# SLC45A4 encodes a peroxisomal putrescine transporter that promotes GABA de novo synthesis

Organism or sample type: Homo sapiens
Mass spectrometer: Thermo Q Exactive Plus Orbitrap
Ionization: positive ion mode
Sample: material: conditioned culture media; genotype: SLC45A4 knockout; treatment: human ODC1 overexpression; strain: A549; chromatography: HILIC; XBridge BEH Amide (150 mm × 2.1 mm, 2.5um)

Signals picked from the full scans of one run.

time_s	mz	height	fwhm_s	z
657	153.103	4.5e4	16	-
657	97.065	4.0e4	4	-
657	128.107	4.1e4	4	-
659	133.099	2.0e5	10	-
659	181.218	9.4e4	6	-
659	200.005	4.7e4	100	-
660	264.253	4.5e4	13	-
660	120.103	4.1e4	2	-
660	404.249	4.2e4	5	-
661	226.165	4.5e4	10	-
661	173.128	4.7e4	28	-
663	214.983	4.4e4	3	-
663	268.175	4.3e4	4	-
663	188.092	4.0e4	13	-
663	84.056	4.0e4	7	-
665	181.061	8.0e4	12	-
665	402.117	4.1e4	9	-
665	167.118	5.1e4	541	-
665	151.087	4.0e4	14	-
667	222.149	4.2e4	17	-
667	153.103	4.0e4	15	-
668	84.056	4.2e4	7	-
668	181.063	4.9e4	3	-
670	121.124	2.6e5	38	-
670	123.112	5.4e4	38	-
671	138.129	2.5e5	36	-
671	256.263	4.4e4	2	-
671	140.138	1.2e5	37	-
671	120.104	1.1e5	35	-
671	650.396	4.0e4	10	-
672	298.150	4.2e4	4	-
672	318.264	4.3e4	5	-
676	76.103	9.1e4	38	-
676	160.097	4.1e4	82	-
677	540.330	4.3e4	14	-
677	404.249	4.2e4	12	-
678	123.115	4.1e4	21	-
679	161.117	4.4e4	24	-
679	121.102	1.1e5	37	-
679	152.130	4.7e4	25	-
